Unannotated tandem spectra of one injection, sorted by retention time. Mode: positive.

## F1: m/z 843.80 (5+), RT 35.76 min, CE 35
958.708 5
983.170 100
1007.898 7
1935.541 5

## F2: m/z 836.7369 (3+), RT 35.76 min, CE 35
775.133 4
1063.700 5
1112.641 100
1927.999 7
1955.412 6
1991.356 10
1994.987 5
1999.587 8

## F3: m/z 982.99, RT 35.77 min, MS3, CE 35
880.555 5
881.287 4
884.159 6
894.383 5
901.157 6
905.918 19
929.462 13
930.332 12
934.112 18
949.526 19
953.912 37
958.497 100
961.490 5

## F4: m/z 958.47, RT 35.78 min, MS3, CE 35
567.110 30
687.622 26
736.526 6
847.046 29
884.024 11
898.959 38
906.094 17
920.438 51
933.908 100

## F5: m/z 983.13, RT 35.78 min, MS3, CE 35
906.118 10
929.566 7
930.630 16
934.004 19
934.841 4
947.766 6
949.456 10
954.178 49
958.584 100

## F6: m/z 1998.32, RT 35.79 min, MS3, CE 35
1909.562 14
1917.849 11
1922.927 24
1943.721 59
1945.423 25
1955.795 70
1957.598 9
1958.395 11
1971.643 27
1981.386 7
1984.009 16
1985.565 10
1994.141 100
1995.655 7

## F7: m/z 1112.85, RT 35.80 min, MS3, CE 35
899.199 4
917.214 6
1041.811 20
1042.474 4
1045.804 6
1054.865 37
1055.792 5
1063.825 100
1094.995 10

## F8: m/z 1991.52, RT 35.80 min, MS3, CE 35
1855.946 21
1911.999 37
1941.598 21
1943.088 30
1950.530 41
1959.612 35
1960.590 53
1961.745 100
1963.152 29
1981.846 24
1982.777 39
1983.477 20
1984.654 44
1988.734 80

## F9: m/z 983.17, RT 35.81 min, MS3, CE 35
901.715 4
906.109 6
925.779 5
930.493 9
934.148 13
949.762 5
954.256 32
958.668 100

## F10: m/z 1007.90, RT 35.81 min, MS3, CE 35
821.758 19
915.220 10
930.452 100
958.895 53
963.576 49
968.040 44
971.455 76
974.374 9
983.384 88

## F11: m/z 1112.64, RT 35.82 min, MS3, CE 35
908.115 5
956.089 5
1007.613 5
1036.760 4
1041.651 33
1045.646 7
1054.568 40
1055.244 7
1063.656 100

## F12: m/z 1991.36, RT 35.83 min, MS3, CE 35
1903.453 30
1929.624 58
1935.639 43
1939.472 23
1958.322 44
1965.824 27
1968.077 31
1970.888 51
1976.497 77
1979.388 35
1980.826 25
1985.198 100
1988.183 42
1989.765 33

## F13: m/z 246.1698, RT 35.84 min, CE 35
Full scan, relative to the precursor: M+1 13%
187.077 100

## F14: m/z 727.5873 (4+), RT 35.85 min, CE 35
684.725 94
758.343 32
758.950 36
796.551 35
857.574 53
868.582 47
869.293 32
1026.270 50
1137.427 50
1881.421 57
1958.849 33
1964.573 100
1975.137 60
1983.568 46

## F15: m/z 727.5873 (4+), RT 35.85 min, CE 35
522.378 35
685.185 70
796.116 32
857.453 69
868.764 69
934.310 31
1026.341 41
1137.428 57
1953.287 100
1964.609 50
1966.796 38
1979.249 38
1982.299 91
1998.691 38

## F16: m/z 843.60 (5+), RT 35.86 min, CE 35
958.719 9
983.127 100
1007.844 6
1952.659 4
1964.151 30
1979.893 6
1981.060 8
1984.291 15
1985.245 10
1988.332 4
1995.118 5

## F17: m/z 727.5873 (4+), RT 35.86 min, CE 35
684.718 100
758.673 33
760.693 34
796.143 47
857.468 68
868.705 61
873.668 36
934.267 33
1026.250 48
1137.315 55
1937.221 39
1958.029 44
1977.839 59
1986.669 79

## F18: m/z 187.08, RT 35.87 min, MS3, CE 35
84.882 100
168.691 13

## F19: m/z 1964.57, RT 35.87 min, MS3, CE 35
1834.790 25
1873.813 100
1879.202 16
1883.599 39
1888.951 34
1900.426 30
1928.498 13
1934.872 72
1939.356 21
1942.754 69
1949.135 17
1958.460 67
1959.591 16
1962.515 19

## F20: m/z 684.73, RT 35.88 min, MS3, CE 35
272.667 21
452.785 62
455.606 20
468.444 16
478.418 36
494.072 31
522.446 100
551.404 17
582.242 15
582.859 35
583.937 15
612.575 42
616.080 15
674.308 49

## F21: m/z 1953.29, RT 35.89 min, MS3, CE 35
1741.759 22
1761.732 9
1826.352 11
1888.502 8
1903.138 23
1908.227 30
1909.611 9
1925.356 9
1926.931 39
1932.316 32
1933.570 64
1944.807 100
1948.578 25
1951.002 28

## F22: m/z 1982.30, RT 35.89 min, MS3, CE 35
1808.484 13
1914.243 100
1916.810 46
1929.358 48
1931.605 14
1950.138 14
1952.264 24
1957.507 27
1966.005 69
1967.268 93
1973.567 39
1976.027 14
1977.546 18
1980.664 14

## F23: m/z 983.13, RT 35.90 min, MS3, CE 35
881.757 4
906.022 8
930.218 8
934.193 12
938.376 4
949.578 8
954.247 32
958.600 100
959.560 7

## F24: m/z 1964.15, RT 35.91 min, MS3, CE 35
1785.249 9
1914.415 8
1920.136 8
1940.152 18
1942.335 100
1944.507 45
1945.125 33
1946.131 39
1950.645 12
1952.810 37
1953.590 11
1955.416 57
1956.691 64
1960.249 15

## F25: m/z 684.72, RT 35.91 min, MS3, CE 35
222.637 12
375.928 35
403.284 68
445.980 43
514.206 19
522.465 26
551.360 100
619.507 39
672.985 68
676.658 12

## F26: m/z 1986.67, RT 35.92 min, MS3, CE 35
1864.521 15
1915.859 13
1928.024 44
1931.901 47
1934.083 21
1936.953 17
1952.397 23
1956.788 37
1962.178 12
1970.890 48
1979.589 26
1981.488 13
1983.415 45
1984.770 100

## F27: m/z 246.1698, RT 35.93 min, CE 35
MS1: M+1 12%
84.884 31
187.001 100

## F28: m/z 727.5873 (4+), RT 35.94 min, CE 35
684.631 80
758.635 50
796.327 53
857.572 68
868.576 70
978.046 42
1026.343 71
1841.602 71
1899.760 79
1952.271 50
1965.006 100
1979.398 83
1992.016 85
1998.844 88

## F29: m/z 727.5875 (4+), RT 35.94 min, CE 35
522.438 24
684.742 68
758.716 36
760.550 24
857.467 40
868.523 47
869.275 40
873.415 24
874.241 25
1026.262 35
1858.934 35
1950.458 46
1973.562 100
1985.318 37

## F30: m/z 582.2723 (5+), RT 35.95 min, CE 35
522.441 37
564.935 20
739.764 18
753.026 19
758.632 100
796.360 27
1895.214 21
1896.225 24
1915.761 22
1929.380 20
1970.592 35
1989.758 57
1991.828 36
1993.308 18

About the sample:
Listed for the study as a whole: food metagenome, blank sample
Mass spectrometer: LTQ-FT (Thermo Fisher Scientific)
Sample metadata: organism: food metagenome; food: Liquid milk
Study: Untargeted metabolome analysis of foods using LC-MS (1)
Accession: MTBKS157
